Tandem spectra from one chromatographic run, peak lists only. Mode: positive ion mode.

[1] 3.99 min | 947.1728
485.0817:999 486.0843:240 487.0798:104

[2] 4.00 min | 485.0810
485.0815:999 244.0397:431 482.3636:394 361.0290:310 197.0446:246 391.0908:230 133.0254:230 483.3659:214 328.0484:169 314.0332:150 230.0676:126 281.0544:119 245.0427:74 216.0457:66 392.0922:61 146.0598:56 163.0363:50 362.0328:49 139.1108:45 345.0345:45 284.0352:45 251.0428:45

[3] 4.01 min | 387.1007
230.0684:999 146.0593:598 215.0447:266 192.0477:230 231.0718:170 229.0611:167 277.0647:109 158.0600:89 147.0645:87 201.0660:77 118.0645:72 190.0322:71 218.0265:61 243.0764:57 149.0055:50 187.0496:46

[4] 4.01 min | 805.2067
485.0809:999 277.0648:586 387.1003:392 230.0684:390 486.0860:279 146.0580:159 487.0799:157 388.1039:92 231.0709:90 341.1574:77 301.1076:76 133.0254:75 229.0576:72 278.0690:70 501.0553:65 361.0281:61 463.0966:58 345.0993:55 488.0841:46 165.0901:45 367.0937:44 343.1732:41

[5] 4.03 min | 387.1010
230.0687:999 146.0590:490 385.0891:356 325.0693:313 215.0456:255 192.0475:189 229.0581:148 294.0486:89 147.0641:88 190.0328:80 326.0676:77 231.0724:74 158.0595:73 277.0615:68 218.0253:62 187.0498:57 118.0645:52 201.0678:50 133.0532:47 216.0481:45 156.0430:44 132.0460:43

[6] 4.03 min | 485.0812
485.0811:999 482.3646:680 244.0400:489 197.0432:418 361.0286:380 483.3680:340 133.0254:331 391.0904:247 314.0318:192 328.0482:137 230.0687:115 196.1690:107 281.0523:101 146.0580:93 362.0288:86 163.0373:83 198.0494:74 331.0234:72 284.0368:64 159.0232:61 313.0210:56 347.1032:54

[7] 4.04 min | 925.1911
485.0823:999 230.0676:485 277.0655:364 387.1012:361 486.0882:292 459.2231:270 487.0892:220 278.0644:158 123.0402:156 461.2405:145 443.2278:123 465.2452:120 137.0585:119 467.2603:119 491.0960:115 146.0598:108 97.0656:103 468.2359:100 255.1210:98 197.0756:97 301.1017:95 123.0759:92

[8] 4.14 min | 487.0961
487.0969:999 244.0407:264 361.0303:251 197.0439:180 393.1045:162 328.0504:139 281.0533:105 123.0411:105 243.1057:90 314.0309:90 123.0789:84 230.0757:81 251.0406:80 245.0419:63 345.0303:59 165.0923:57 135.0406:57 365.1077:56 209.0822:55 139.0727:51 197.0744:51 331.0172:50

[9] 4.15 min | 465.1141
230.0684:999 146.0594:782 192.0474:242 229.0609:242 277.0641:232 287.2005:192 231.0715:157 137.0052:155 305.2105:150 248.0688:135 174.0543:132 215.0441:131 153.0363:111 147.0638:103 193.0524:99 148.0387:90 149.0064:85 243.0779:80 261.0367:71 137.0428:67 118.0634:60 249.0722:58

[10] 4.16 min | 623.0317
623.0319:999 540.0062:797 558.0158:247 477.9897:242 475.9928:166 455.9873:155 393.9691:140 413.9765:103 541.0104:100 331.9513:98 415.9716:87 351.9605:63 289.9429:49 123.0791:44 169.0839:42 125.9902:39

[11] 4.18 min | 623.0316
623.0316:999 540.0055:807 477.9909:307 558.0165:304 475.9945:227 393.9716:204 455.9870:178 413.9771:105 541.0106:90 289.9481:76 331.9538:65 415.9722:61 391.9739:53 353.9569:51 323.1489:48 351.9621:45 290.9282:43 559.0195:43 478.9911:39

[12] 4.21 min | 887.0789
455.0344:999 456.0367:237 457.0315:106 344.9977:61 133.0258:54 433.0510:41

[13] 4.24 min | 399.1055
325.0692:999 399.1070:895 294.0490:332 326.0738:154 353.0619:51 371.0726:49 99.0442:46 295.0515:41

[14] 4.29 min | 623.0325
623.0315:999 540.0058:828 477.9895:290 558.0155:269 393.9680:187 475.9940:157 413.9765:154 455.9902:125 415.9720:96 541.0101:88 331.9535:76 457.9898:60 353.9525:49 373.9685:48 352.9402:48 289.9441:46 414.9622:46 290.9270:44 351.9623:41 209.0770:40 395.9612:39

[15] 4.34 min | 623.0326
221.0804:999 623.0336:612 540.0069:607 477.9890:230 558.0182:175 222.0844:144 311.1065:131 393.9710:128 455.9861:112 475.9933:109 541.0099:91 415.9717:72 331.9550:70 209.0798:68 295.0449:62 413.9786:59 284.0951:56 351.9577:50 223.0911:48 621.4194:41 123.0414:41 277.0331:41

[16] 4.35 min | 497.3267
495.0728:999 293.0114:500 311.0213:470 494.0675:355 303.0065:120 313.0225:119 312.0244:101 294.0130:96 480.0499:81 451.0478:78 295.0112:64 306.9910:57 221.0801:52 452.0508:46 315.0170:45

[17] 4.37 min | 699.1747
221.0807:999 295.0489:825 479.1033:548 313.0587:462 497.1114:413 277.0379:400 259.0262:300 465.1136:281 222.0834:184 480.1057:141 296.0537:130 498.1144:127 466.1191:82 209.0773:64 243.0649:55 278.0443:54 314.0638:52 123.0390:49 385.1850:46 197.0774:40

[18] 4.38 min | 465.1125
465.1125:999 243.0625:904 450.0887:166 244.0658:152 451.0916:39 221.0804:36

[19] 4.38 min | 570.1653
221.0803:999 479.1016:274 295.0484:210 497.1122:207 222.0835:121 313.0596:107 277.0379:107 259.0280:77 480.1045:73 498.1160:59

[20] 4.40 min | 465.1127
465.1115:999 450.0883:232 243.0634:156 221.0801:94 463.1245:64 451.0925:43 422.0936:34 421.0835:31 279.0730:19 448.0976:19 244.0664:19 423.0969:15 97.0640:15 193.0849:14 222.0848:12 123.0797:12 452.0920:11 463.2682:10 449.0773:10

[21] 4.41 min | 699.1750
221.0796:999 270.0744:647 295.0490:281 123.0420:169 479.1060:146 313.0593:117 222.0853:114 209.0781:110 398.2408:106 497.1102:105 271.0786:99 237.1088:91 259.0257:87 137.0556:86 123.0805:76 195.0975:75 277.0354:75 223.0911:73 181.0832:67 255.1174:64 267.1194:58 95.0469:56

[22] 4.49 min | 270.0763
270.0755:999 227.0574:908 228.0604:150 199.0636:72

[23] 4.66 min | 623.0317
623.0306:999 540.0068:858 477.9915:331 558.0173:282 475.9938:192 393.9685:165 221.0816:148 455.9861:134 331.9545:92 415.9750:84 413.9772:83 351.9643:64 541.0119:63 209.0788:62 123.0418:61 457.9839:57 478.9891:49 289.9451:44 311.9500:38 197.0773:38 333.9461:37

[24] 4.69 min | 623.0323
623.0338:999 540.0068:782 477.9889:323 558.0162:296 475.9921:175 393.9687:157 415.9729:136 221.0803:120 455.9864:120 413.9783:111 541.0063:85 123.0411:70 457.9877:64 331.9518:61 97.0652:59 237.1093:55 197.0768:49 123.0777:47 289.9391:45 137.0559:45 207.0987:43 351.9623:42

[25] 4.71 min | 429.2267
207.0646:999 429.2285:589 208.0686:133 177.0548:108 123.0791:58 135.0790:55 149.0591:53

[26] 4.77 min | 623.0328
623.0324:999 540.0068:768 558.0157:282 477.9877:280 393.9698:189 475.9980:155 455.9879:147 221.0815:103 331.9543:96 541.0068:96 413.9758:90 415.9747:89 351.9588:69 457.9842:68 123.0792:56 137.0576:56 209.0770:47 329.9614:44 123.0423:43 223.0951:42 352.9448:41 337.1603:41

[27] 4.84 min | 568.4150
137.0956:999 568.4134:247 138.0989:118 137.0561:73 181.0835:57 179.1060:54 221.0816:48 123.0806:48 179.0678:46 122.0733:45 309.1260:41 123.0406:40

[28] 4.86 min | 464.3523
137.0954:999 138.0989:111 464.3528:103

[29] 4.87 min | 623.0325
623.0328:999 540.0074:846 477.9877:336 558.0176:254 393.9724:191 455.9888:174 475.9928:171 415.9708:163 413.9777:158 541.0105:116 331.9536:113 221.0798:74 351.9571:73 367.1390:58 479.0030:53 181.0852:52 287.9508:51 97.0640:50 395.9620:48 269.9387:46 311.9476:44 373.9626:44

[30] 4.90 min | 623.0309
623.0328:999 540.0043:809 558.0165:309 477.9884:299 475.9950:170 393.9692:138 455.9883:138 415.9677:129 413.9774:113 331.9516:94 541.0073:94 221.0801:79 353.9537:57 351.9649:57 249.1141:48 457.9889:41 559.0197:41 137.0566:41 221.1153:40 123.0795:38 329.9568:38 195.0988:37

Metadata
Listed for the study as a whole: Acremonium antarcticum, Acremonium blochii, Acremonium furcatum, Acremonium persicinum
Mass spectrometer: impact HD
Preparation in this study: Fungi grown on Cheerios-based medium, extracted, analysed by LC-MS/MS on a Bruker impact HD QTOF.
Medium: Cheerios-based medium
Method: LC-MS/MS, Bruker impact HD
Title: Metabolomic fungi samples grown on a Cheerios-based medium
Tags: Metabolomic, fungi, Microbes, Cheerios
